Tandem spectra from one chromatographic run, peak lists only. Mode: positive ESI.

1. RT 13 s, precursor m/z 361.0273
85.026	9
104.993	33
105.033	12
116.992	10
127.038	13
135.002	5
145.050	6
163.074	16
172.979	8
185.040	12
203.052	100
347.095	7

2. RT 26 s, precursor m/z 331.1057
105.033	35
106.036	5
123.081	4
149.059	100
150.063	12
155.004	6
172.990	5
173.013	6
191.021	5

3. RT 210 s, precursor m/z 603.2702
227.059	23
228.062	3
245.070	46
246.074	6
263.081	75
264.085	8
281.092	6
415.165	100
416.168	26
417.166	4
433.175	5

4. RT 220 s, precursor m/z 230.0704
77.039	7
95.050	5
100.991	3
105.034	100
106.038	7
117.002	2
145.018	4
147.983	4
149.060	54
150.062	6
160.991	23
163.026	3
165.994	4
179.001	33
184.006	7
197.012	35
202.013	5
215.022	38

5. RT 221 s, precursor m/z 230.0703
77.040	11
95.050	6
105.034	100
149.060	52
150.063	4
157.024	4
160.991	9
179.002	11
181.099	7
197.011	6
215.023	18

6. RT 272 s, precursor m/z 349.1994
145.100	5
251.126	10
333.205	4
347.183	4
349.198	100

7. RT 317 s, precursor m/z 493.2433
113.061	5
137.097	5
139.007	6
157.017	7
195.098	6
198.018	5
491.271	7
491.297	12
493.242	100

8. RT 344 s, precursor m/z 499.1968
119.083	3
121.101	3
123.042	3
123.080	4
150.063	2
157.018	2
163.074	2
175.031	3
177.091	3
181.084	2
209.080	3
232.061	2
233.080	11
253.146	2
255.118	2
263.127	2
277.069	11
289.106	16
290.106	5
309.204	3
375.145	2
377.170	2
377.234	5
437.217	2
437.256	2
497.180	15
497.273	6
499.198	100

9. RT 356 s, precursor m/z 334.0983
105.034	55
106.038	4
149.061	100
150.064	9
160.992	9
179.003	11
197.013	12
215.024	14
267.055	2

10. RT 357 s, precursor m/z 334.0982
105.034	58
106.038	4
149.061	100
150.064	8
160.992	9
179.003	9
197.013	11
215.024	11
267.055	2

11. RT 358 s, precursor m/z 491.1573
105.034	65
106.038	5
149.061	96
150.064	11
160.992	10
179.003	11
197.013	13
215.024	14
249.044	5
267.056	10
273.078	3
285.066	12
327.056	2
334.098	100
335.101	11
345.067	5
371.083	21
372.086	5
389.093	12
390.097	3
475.110	48
476.113	15
477.114	3

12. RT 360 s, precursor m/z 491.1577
105.034	64
106.038	6
149.061	99
150.064	13
160.992	9
179.002	12
197.014	15
215.024	18
249.044	5
267.055	9
273.079	3
285.067	13
327.057	3
334.098	100
335.101	11
345.068	6
371.083	21
372.086	5
389.093	13
390.096	3
475.109	47
476.113	15
477.114	3

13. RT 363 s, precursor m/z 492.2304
105.034	65
106.038	5
149.061	98
150.064	9
160.991	7
179.002	10
197.013	13
215.023	16
249.045	6
267.056	10
285.065	12
319.052	3
334.098	100
335.101	10
336.097	3
337.107	2
345.066	5
355.219	3
371.083	19
372.089	5
373.228	3
389.092	17
475.110	42
476.113	12
477.112	3

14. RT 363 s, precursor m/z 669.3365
149.060	3
337.107	6
337.206	3
338.109	4
353.081	8
353.203	2
355.218	23
356.222	5
373.229	100
374.232	21
375.236	2
391.240	31
392.241	7
669.337	15

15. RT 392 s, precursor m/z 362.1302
105.034	100
106.039	6
160.992	6
163.076	65
164.080	8
179.004	6
197.013	7
215.024	5

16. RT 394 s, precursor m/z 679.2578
123.044	2
163.075	4
335.223	3
337.107	100
337.167	2
338.111	26
339.114	3
365.138	66
366.141	15
677.433	3

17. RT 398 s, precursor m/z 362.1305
105.034	100
106.038	7
160.992	4
163.077	79
164.080	8
179.003	8
197.014	7
215.024	9

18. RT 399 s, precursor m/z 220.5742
77.040	9
81.034	7
95.053	9
105.034	100
106.041	6
117.001	6
147.985	6
160.993	68
165.992	16
179.002	89
184.006	17
193.019	6
197.015	80
202.017	8
215.024	83
216.029	7

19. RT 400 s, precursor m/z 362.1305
105.034	100
106.038	6
160.992	7
163.076	70
164.080	7
179.003	9
197.014	10
215.024	11

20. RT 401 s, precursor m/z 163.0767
77.040	28
81.034	3
95.050	14
105.035	100
106.038	6

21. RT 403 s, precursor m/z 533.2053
105.035	88
106.038	7
149.061	6
160.992	7
163.077	100
164.080	12
179.003	9
195.089	8
197.014	11
215.024	13
249.097	3
261.079	4
295.087	4
301.040	3
301.111	23
313.098	3
319.052	10
362.131	45
363.133	6
381.105	23
382.108	7
399.115	56
400.118	15
503.142	90
504.146	31
505.147	8
521.153	26
522.155	7

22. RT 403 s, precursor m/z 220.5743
77.040	18
81.034	6
95.050	13
105.035	100
106.039	11
147.982	5
160.993	53
163.078	5
165.023	4
165.996	14
179.003	55
184.006	8
197.014	58
198.012	4
202.019	5
215.024	53

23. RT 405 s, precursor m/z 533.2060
99.082	4
105.035	83
106.038	7
160.992	8
163.077	100
164.080	10
179.003	8
195.090	9
197.014	8
215.024	13
249.098	4
261.080	4
295.087	4
301.042	4
301.111	21
313.098	3
319.052	10
362.130	46
363.133	7
381.105	23
382.107	6
399.116	52
400.118	14
503.142	79
504.145	27
505.146	5
521.153	35
522.156	13

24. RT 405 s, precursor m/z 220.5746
77.039	11
81.034	4
95.052	4
105.034	100
106.039	9
107.039	4
147.985	10
160.992	53
161.997	4
165.995	13
179.003	58
184.005	10
197.014	62
202.016	5
215.025	68
216.028	4

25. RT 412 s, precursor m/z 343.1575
105.035	100
106.038	8
163.077	68
164.080	6
341.269	10

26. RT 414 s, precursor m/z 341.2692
105.034	100
106.038	3
163.076	64
164.080	5
341.269	81

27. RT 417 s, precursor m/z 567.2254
105.033	1
163.077	1
209.078	1
233.081	2
234.084	1
337.110	1
347.113	20
348.116	4
349.113	1
353.201	1
365.136	1
375.144	1
387.145	1
445.187	14
446.190	4
563.404	1
563.867	1
564.362	1
564.409	2
565.300	1
565.337	1
567.224	100

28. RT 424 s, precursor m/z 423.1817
89.062	3
95.087	2
105.034	2
111.082	1
121.064	1
125.096	1
133.087	3
163.076	3
175.029	1
179.110	2
181.090	2
193.085	1
225.077	1
239.149	2
243.099	1
301.143	33
302.146	5
353.203	2
371.214	5
420.285	2
421.272	2
423.181	100

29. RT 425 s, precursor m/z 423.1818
89.061	1
105.034	2
109.102	2
123.042	1
133.087	2
163.077	2
174.077	1
251.082	1
259.090	1
301.143	45
302.147	8
303.154	1
339.224	1
353.200	2
371.214	3
423.181	100

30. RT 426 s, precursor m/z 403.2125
99.044	3
105.035	100
106.039	11
116.973	4
123.044	4
123.081	5
124.084	3
139.011	3
147.120	3
163.028	5
163.076	93
164.079	9
183.084	3
189.045	4
207.054	5
233.070	11
251.084	4
252.165	4
255.123	4
271.130	3
277.099	9
321.127	3
400.315	42
401.241	5
401.317	16
403.213	83

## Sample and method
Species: Homo sapiens
Mass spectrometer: maXis
Preparation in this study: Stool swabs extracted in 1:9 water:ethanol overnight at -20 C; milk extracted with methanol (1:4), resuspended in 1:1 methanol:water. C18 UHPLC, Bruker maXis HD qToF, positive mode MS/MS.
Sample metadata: material: infant stool; method: C18 RP-UHPLC, positive mode, Bruker maXis; clinical group: preterm infant
Dataset: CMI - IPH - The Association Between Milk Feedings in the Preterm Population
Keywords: human, preterm infant, breastmilk, fecal, IPH
